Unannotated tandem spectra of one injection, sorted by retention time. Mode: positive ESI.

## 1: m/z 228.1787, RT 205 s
95.0909:35 97.0701:44 107.0917:44 109.0696:23 109.1068:100 123.0868:88 125.1019:23 133.1075:52 149.1397:25 151.1191:88

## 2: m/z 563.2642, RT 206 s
227.0708:3 245.0818:13 247.1073:4 263.0932:21 301.1107:35 302.1143:5 319.1217:100 320.1257:14 321.1270:3 563.2629:8

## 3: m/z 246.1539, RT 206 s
79.0586:35 81.0755:30 83.0906:56 97.1058:100 107.0914:56 125.1021:69 135.0873:17 171.1091:15 189.1215:27 227.1375:21

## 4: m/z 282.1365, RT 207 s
97.1062:41 107.0917:22 125.1023:61 171.1103:21 189.1220:29 227.0713:39 227.1386:39 245.0812:100 245.1511:28 263.0931:62

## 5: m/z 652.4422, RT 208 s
89.0644:32 133.0924:57 177.1211:25 221.1485:5 307.1647:6 337.1209:100 338.1237:20 635.4155:15 636.4178:5 652.4404:8

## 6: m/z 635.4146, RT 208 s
89.0645:77 133.0930:100 177.1216:37 291.1341:73 307.1657:20 321.1474:59 323.1595:21 337.1207:30 351.1953:26 365.1550:29

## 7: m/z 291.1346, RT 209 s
105.0395:11 111.0868:5 123.0852:6 170.1028:10 179.1165:5 184.1213:6 197.1261:6 215.0352:8 247.0978:6 291.1358:100

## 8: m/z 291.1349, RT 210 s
91.0605:6 105.0409:6 127.1188:5 145.1093:5 149.1030:6 161.1026:6 197.0196:10 215.0344:7 245.0818:11 291.1349:100

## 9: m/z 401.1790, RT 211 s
167.0786:44 211.1040:100 217.0962:42 229.1016:13 245.0820:14 247.1110:14 263.0926:16 315.1009:29 330.1255:18 383.1794:22

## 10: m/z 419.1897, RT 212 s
145.0716:39 167.0787:66 173.0680:100 190.0717:40 205.0961:86 217.0963:70 245.0823:23 315.1004:33 330.1260:27 383.1814:46

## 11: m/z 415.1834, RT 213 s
189.0523:4 209.0573:4 227.0705:28 245.0813:91 246.0842:9 263.0927:100 264.0952:11 265.0936:3 281.1047:6 415.1851:6

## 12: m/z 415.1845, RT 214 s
141.1103:16 149.0665:11 167.0805:11 173.0678:22 205.0975:22 211.1179:32 217.0967:14 227.0685:29 245.0813:85 263.0940:100

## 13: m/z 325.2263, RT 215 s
165.1466:10 193.1437:34 194.1441:3 211.1557:9 279.2203:7 307.2174:93 308.2209:18 309.2244:2 323.1996:1 325.2286:100

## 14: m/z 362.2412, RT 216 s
73.0323:25 89.0645:46 102.0742:15 105.0392:80 106.0424:14 107.0568:14 133.0934:32 163.0838:100 164.0871:11 177.1231:10

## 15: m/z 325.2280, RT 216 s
107.0549:2 165.1473:11 193.1431:35 194.1459:5 211.1549:7 279.2210:6 307.2178:92 308.2201:16 323.2023:4 325.2284:100

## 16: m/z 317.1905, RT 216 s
105.0394:32 107.0549:100 108.0582:8 133.0715:24 145.0722:7 147.0875:12 149.0675:86 150.0706:11 161.1045:3 187.1210:9

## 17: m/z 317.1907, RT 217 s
105.0393:43 106.0433:3 107.0546:61 108.0587:4 133.0714:12 145.0723:4 147.0870:7 149.0672:100 150.0707:11 187.1215:4

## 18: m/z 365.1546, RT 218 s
167.0785:7 233.1060:22 247.1224:9 345.1969:44 346.2036:15 347.2002:8 349.2174:8 362.2492:8 363.2091:100 365.1560:48

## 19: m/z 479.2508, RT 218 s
107.0549:100 133.0707:21 147.0872:8 161.1045:7 187.1217:21 233.0903:17 267.1334:15 267.1691:17 281.1682:19 479.2560:8

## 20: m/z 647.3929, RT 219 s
86.1013:53 173.1376:60 201.1335:65 203.0767:42 316.1661:50 337.1214:42 385.1914:100 386.1940:18 403.2025:62 498.2807:26

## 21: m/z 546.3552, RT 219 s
141.1096:28 169.1058:100 183.1588:20 211.1547:39 265.1681:23 268.1790:50 282.1957:49 337.1217:17 433.2666:38 546.3556:27

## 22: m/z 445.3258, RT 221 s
86.1014:29 173.1379:45 174.1416:5 183.1226:9 201.1337:20 202.1368:3 233.0910:100 234.0948:10 235.1030:5 245.1994:13

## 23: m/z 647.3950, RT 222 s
149.0686:27 173.1381:22 201.1332:17 230.0832:22 316.1687:11 335.2004:20 337.1228:100 385.1927:31 403.2034:14 437.1716:23

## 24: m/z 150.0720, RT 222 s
77.0439:23 78.0474:2 95.0551:29 96.0583:2 105.0412:100 106.0448:9 150.0721:2

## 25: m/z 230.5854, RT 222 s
77.0437:9 95.0547:11 105.0402:100 106.0439:11 149.0687:56 150.0717:8 161.0004:12 179.0125:26 197.0236:49 215.0354:79

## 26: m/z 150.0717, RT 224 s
77.0439:23 78.0475:2 95.0549:34 96.0579:3 105.0411:100 106.0448:8 150.0710:1

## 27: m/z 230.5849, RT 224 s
77.0435:8 95.0546:12 105.0399:100 106.0439:9 149.0683:46 150.0725:8 161.0000:12 179.0121:29 197.0235:52 215.0348:80

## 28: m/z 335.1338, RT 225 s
105.0397:100 149.0681:32 163.0372:20 179.0121:22 181.0485:16 197.0237:36 215.0347:69 230.0833:85 267.0695:32 285.0807:50

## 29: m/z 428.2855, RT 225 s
73.0332:26 80.0596:23 89.0645:93 102.0737:33 105.0399:39 124.0887:19 133.0940:100 149.0676:24 177.1218:20 233.0900:38

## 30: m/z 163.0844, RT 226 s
77.0435:29 95.0542:49 98.9798:5 100.9955:8 105.0405:100 105.0751:5 119.0053:7 137.0195:10

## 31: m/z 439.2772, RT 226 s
89.0648:26 102.0738:6 105.0394:9 133.0932:34 177.1222:17 181.0598:13 233.0908:100 239.0133:5 283.0405:12 437.2749:16

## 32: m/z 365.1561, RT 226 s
105.0402:19 149.0664:16 151.1215:13 215.0352:21 267.0707:13 285.0814:21 321.2373:16 349.2231:93 363.1970:29 365.1587:100

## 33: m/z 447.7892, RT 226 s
89.0655:74 133.0936:100 177.1227:40 181.0582:26 218.1109:18 233.0907:48 234.0910:23 235.0959:20 251.0959:24 425.2458:27

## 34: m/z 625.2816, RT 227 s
181.0593:100 182.0630:10 193.0967:3 199.0709:7 247.1466:4 265.1578:18 325.1086:6 343.1212:7 622.0616:23 623.0656:6

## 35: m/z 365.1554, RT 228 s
105.0392:26 149.0686:23 215.0363:15 251.1389:30 301.1108:14 321.2333:14 347.2002:15 349.2207:67 363.1964:34 365.1562:100

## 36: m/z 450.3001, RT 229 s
73.0325:31 80.0604:11 87.0502:9 89.0650:100 102.0746:30 124.0872:21 133.0936:61 177.1229:18 233.0908:10 301.1128:12

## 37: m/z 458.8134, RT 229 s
86.1020:12 89.0651:75 102.0734:20 105.0389:9 124.0881:16 133.0935:100 149.0693:11 177.1221:35 233.0913:27 251.1745:20

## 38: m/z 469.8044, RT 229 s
89.0645:96 124.0865:18 133.0935:100 144.0851:24 166.1006:18 177.1213:62 233.0882:29 261.1227:38 447.2580:22 467.2879:47

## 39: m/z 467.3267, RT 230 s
89.0657:87 105.0383:25 120.0874:26 133.0931:100 177.1205:56 251.0943:28 261.1218:37 465.2359:43 465.2695:79 465.3054:33

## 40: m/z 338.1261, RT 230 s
105.0387:53 151.0469:43 197.0220:83 215.0359:80 221.0902:100 221.1760:46 319.2148:45 321.2386:47 336.2027:66 338.1237:87

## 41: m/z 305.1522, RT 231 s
105.0390:22 107.0913:15 135.0924:11 179.0108:14 191.0666:9 197.0246:16 209.0814:10 215.0331:29 259.1852:12 305.1529:100

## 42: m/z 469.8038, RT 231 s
73.0332:28 87.0494:24 89.0645:100 102.0730:30 124.0878:27 133.0937:92 177.1219:25 261.1246:26 467.2516:43 467.2851:65

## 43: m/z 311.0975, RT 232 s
92.0549:22 108.0505:37 154.0697:11 155.0773:8 156.0201:41 156.0855:100 173.0677:8 218.0347:8 245.1163:12 311.0976:18

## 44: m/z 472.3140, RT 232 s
73.0326:32 87.0477:19 89.0652:83 124.0884:36 133.0943:100 177.1216:34 233.0892:25 261.1246:28 265.1548:24 469.3021:24

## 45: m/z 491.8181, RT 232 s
89.0650:68 102.0729:19 133.0935:100 144.0848:31 177.1217:41 215.0327:18 221.1505:17 249.1327:17 281.1535:19 489.2901:18

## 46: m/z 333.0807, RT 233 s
95.0556:2 105.0393:23 106.0433:3 149.0679:100 150.0716:11 179.0112:2 197.0237:3 209.0803:2 215.0338:4 333.0822:4

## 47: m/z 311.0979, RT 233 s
92.0548:22 108.0505:41 154.0698:12 155.0771:8 156.0201:39 156.0856:100 157.0884:7 173.0681:9 245.1165:10 311.0978:15

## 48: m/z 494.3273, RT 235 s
73.0331:21 80.0593:18 87.0490:16 89.0652:100 102.0742:52 124.0876:34 133.0940:96 155.1060:15 177.1213:29 285.0807:15

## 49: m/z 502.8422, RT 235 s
80.0596:13 89.0650:78 102.0731:24 133.0932:100 177.1228:38 221.1491:13 233.0910:20 277.1184:14 285.0794:13 501.2903:13

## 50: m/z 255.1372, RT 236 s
95.0546:5 95.0927:5 105.0398:80 121.0373:14 123.0877:7 141.0992:8 149.0681:100 150.0712:10 151.0851:7 169.0958:9

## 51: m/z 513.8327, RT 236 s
73.0332:13 87.0489:17 89.0661:76 102.0731:22 124.0882:43 133.0939:100 177.1222:27 303.1384:15 305.1525:41 511.3069:15

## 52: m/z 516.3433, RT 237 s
73.0333:18 80.0593:20 89.0646:100 102.0733:31 124.0878:31 133.0935:93 146.1019:15 177.1232:37 233.0921:14 305.1523:62

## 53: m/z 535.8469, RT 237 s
87.0502:8 89.0647:61 102.0732:10 124.0884:10 133.0940:100 144.0852:24 166.0997:18 177.1225:52 221.1501:13 533.3168:10

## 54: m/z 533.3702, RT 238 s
87.0482:9 89.0652:76 124.0881:9 133.0935:100 144.0848:24 166.0990:12 177.1214:53 218.1078:12 221.1500:13 305.1530:24

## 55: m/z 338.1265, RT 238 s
105.0401:57 125.1025:21 137.0651:21 137.1021:23 197.0238:40 215.0362:58 275.0738:20 297.0618:19 336.2001:21 338.1246:100

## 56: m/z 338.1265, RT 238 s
93.0757:30 109.0711:37 163.0852:34 215.0346:40 241.0898:38 259.0991:43 275.0740:41 277.1127:34 336.2033:50 338.1246:100

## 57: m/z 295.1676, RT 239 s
109.0704:10 121.0734:11 125.1021:9 197.0220:23 215.0342:40 259.0985:15 276.2127:36 277.1114:12 277.2126:12 295.1680:100

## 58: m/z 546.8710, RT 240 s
89.0652:13 124.0859:2 133.0935:15 149.0681:2 177.1223:7 221.1522:2 233.0912:13 277.1086:3 337.1234:100 338.1271:20

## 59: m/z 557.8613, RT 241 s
89.0653:100 102.0734:41 124.0882:30 133.0937:95 146.1031:18 149.0676:19 155.1096:27 177.1220:48 259.0994:29 277.1105:31

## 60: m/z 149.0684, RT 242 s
77.0432:21 79.0596:2 91.0611:2 95.0550:35 96.0583:3 103.0608:2 105.0411:100 106.0455:9 149.0676:17

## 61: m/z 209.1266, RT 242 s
77.0436:5 95.0552:14 99.0493:2 105.0399:100 105.0760:2 106.0440:4 109.0707:2 111.0876:2 149.0680:45 150.0727:3

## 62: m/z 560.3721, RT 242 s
89.0648:33 124.0886:23 133.0939:53 149.0691:14 177.1199:17 233.0913:10 249.1573:17 337.1228:100 338.1256:17 349.1815:11

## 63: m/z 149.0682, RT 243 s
77.0437:28 78.0456:2 95.0543:49 96.0557:3 103.0606:4 105.0415:100 106.0446:7 131.0589:1 149.0683:21

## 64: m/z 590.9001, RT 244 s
89.0653:75 102.0740:15 124.0877:13 133.0935:100 144.0863:15 155.1096:15 177.1229:47 337.1249:27 365.1541:16 589.3483:15

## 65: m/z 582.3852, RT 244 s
89.0657:63 102.0734:43 133.0928:100 146.1031:15 177.1215:38 265.1552:27 267.1732:66 268.1724:15 337.1234:43 579.3791:19

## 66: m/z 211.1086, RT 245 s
77.0438:5 95.0548:11 105.0404:100 106.0434:5 149.0686:45 150.0701:3

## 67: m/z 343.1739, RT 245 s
93.0751:4 95.0546:4 105.0395:100 106.0431:11 109.0712:4 123.0875:4 125.1021:5 163.0852:91 164.0883:7 181.0622:5

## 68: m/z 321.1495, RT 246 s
107.0919:54 125.0677:58 135.0892:45 137.1065:48 149.0683:54 215.0320:61 233.0891:45 249.1620:48 305.1883:97 321.1498:100

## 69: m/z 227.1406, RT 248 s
81.0750:41 91.0594:42 93.0753:62 95.0913:89 105.0399:100 107.0918:67 135.1249:99 145.1091:85 149.0675:46 163.1217:73

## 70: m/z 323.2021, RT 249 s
105.0406:8 123.0875:8 133.1066:8 135.0881:7 149.1057:10 217.0472:8 249.1576:18 305.1933:9 321.1810:14 323.2022:100

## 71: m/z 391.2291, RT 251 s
97.1068:7 125.1032:9 203.1019:6 227.1388:19 245.1509:10 333.1869:6 373.2117:5 389.2160:8 389.2718:100 391.2298:53

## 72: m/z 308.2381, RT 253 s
122.0668:6 123.0746:2 136.0824:5 179.1400:9 192.1485:3 262.2299:11 263.2331:2 290.2273:71 291.2307:13 308.2385:100

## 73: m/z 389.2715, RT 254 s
105.0382:6 109.1071:6 125.1028:7 155.1153:6 191.1133:4 217.0928:25 235.1058:14 247.1002:7 387.2522:7 389.2706:100

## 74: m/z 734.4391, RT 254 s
89.0647:56 133.0925:100 166.0986:57 169.1420:57 177.1219:48 197.1377:49 296.2123:57 351.2339:58 491.2405:58 525.2084:92

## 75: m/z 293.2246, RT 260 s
95.0899:23 97.0700:23 125.0666:100 127.1189:21 149.1046:22 163.1197:31 181.1311:26 191.1173:29 209.1286:31 215.0338:24

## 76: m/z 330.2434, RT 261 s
105.0384:24 125.0660:13 127.1175:5 149.0668:100 150.0699:6 163.1191:5 181.1316:4 191.1147:5 209.1277:26 295.2049:4

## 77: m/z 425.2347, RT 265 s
125.0658:8 125.1026:7 153.0014:7 180.9977:14 227.1365:13 269.1864:8 422.2401:6 423.2213:27 423.2515:26 425.2346:100

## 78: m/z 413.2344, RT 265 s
107.0894:11 131.0905:8 133.1059:8 149.1030:20 209.1230:8 291.1341:17 351.1583:21 411.1815:24 411.2169:12 413.2350:100

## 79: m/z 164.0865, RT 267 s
77.0429:20 78.0473:1 95.0536:33 96.0574:4 105.0399:100 106.0425:9

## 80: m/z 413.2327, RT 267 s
105.0367:19 109.0713:21 149.0693:26 149.1032:17 197.0185:15 209.1267:16 215.0325:26 296.1099:34 411.2193:45 413.2355:100

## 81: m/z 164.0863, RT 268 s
77.0429:17 78.0474:1 95.0539:37 96.0577:1 105.0398:100 106.0434:9 118.0705:1

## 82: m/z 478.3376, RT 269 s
149.1025:13 153.0984:14 227.1384:13 233.0892:20 265.1534:15 460.3214:13 461.3220:10 475.2542:14 475.2868:16 478.3354:100

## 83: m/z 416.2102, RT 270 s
99.0486:9 105.0384:17 125.1026:7 149.0663:100 149.1029:7 150.0693:13 209.1280:9 215.0338:7 296.1119:13 414.3485:11

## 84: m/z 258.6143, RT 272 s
95.0542:6 105.0386:100 106.0416:9 160.9984:8 163.0829:38 164.0869:5 179.0099:16 197.0213:35 215.0323:55 216.0342:5

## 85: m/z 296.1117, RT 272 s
105.0385:100 109.0710:8 119.0914:9 149.0683:19 151.0802:7 160.9988:10 163.0835:49 179.0107:38 197.0220:54 215.0328:52

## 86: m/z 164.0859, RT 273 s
77.0428:22 78.0454:1 95.0536:31 96.0569:2 105.0397:100 106.0432:9

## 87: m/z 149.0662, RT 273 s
77.0436:16 91.0587:2 95.0538:36 96.0568:5 105.0396:100 106.0445:10 149.0674:18

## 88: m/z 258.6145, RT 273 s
95.0535:5 105.0385:100 106.0418:9 160.9983:10 163.0826:35 179.0098:22 197.0208:46 211.0368:5 215.0322:65 216.0348:5

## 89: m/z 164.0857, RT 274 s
77.0426:20 78.0466:1 95.0533:32 96.0564:3 105.0394:100 106.0422:8

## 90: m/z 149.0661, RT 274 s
77.0426:19 78.0483:3 95.0533:34 105.0388:100 106.0424:15 149.0658:18

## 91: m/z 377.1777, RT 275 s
105.0389:37 149.0663:23 179.0099:21 197.0213:44 209.0781:20 215.0314:89 258.1121:100 295.0971:29 313.1098:28 375.1949:18

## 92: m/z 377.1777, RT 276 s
105.0383:26 179.0090:19 191.0680:10 197.0206:41 197.0919:23 209.0780:13 215.0322:62 258.1127:100 295.0974:42 313.1090:26

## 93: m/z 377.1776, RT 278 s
105.0383:25 179.0095:22 197.0203:40 197.0918:21 206.0972:12 209.0775:12 215.0320:68 258.1123:100 295.0975:50 313.1083:29

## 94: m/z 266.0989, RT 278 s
105.0380:56 130.9839:10 132.9811:12 148.9946:10 150.9906:100 169.0015:53 209.0347:23 212.9948:27 231.0034:16 253.0264:28

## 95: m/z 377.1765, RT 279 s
105.0377:31 179.0092:24 191.0669:14 197.0201:52 197.0914:21 206.0969:15 215.0308:100 258.1122:89 295.0969:60 313.1076:31

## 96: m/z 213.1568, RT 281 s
79.0583:12 81.0734:19 91.0577:13 93.0739:19 95.0531:18 105.0383:100 106.0411:14 107.0908:15 131.0901:10 149.0649:50

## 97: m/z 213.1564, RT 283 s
77.0422:9 79.0574:3 81.0743:3 91.0588:3 95.0529:12 105.0380:100 105.0730:3 106.0423:8 149.0654:40 150.0685:4

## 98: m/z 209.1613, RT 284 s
77.0421:6 91.0580:3 95.0528:12 99.0480:3 105.0377:100 105.0750:4 106.0425:3 133.1079:3 149.0650:40 150.0698:4

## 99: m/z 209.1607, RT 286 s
77.0429:7 79.0573:2 93.0741:2 95.0530:12 105.0377:100 106.0420:4 133.1080:3 149.0645:47 150.0673:3 193.0818:2

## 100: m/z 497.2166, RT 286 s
117.0742:11 175.1168:14 259.1025:10 261.1189:100 262.1222:9 317.1456:8 377.1693:21 437.1918:31 438.1955:9 497.2160:34

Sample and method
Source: Homo sapiens
Instrument: maXis
Preparation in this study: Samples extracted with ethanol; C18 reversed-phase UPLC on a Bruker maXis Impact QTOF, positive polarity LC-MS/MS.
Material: oral cavity swab
Method: C18 RP-UPLC maXis Impact positive mode
Clinical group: healthy late preterm infant
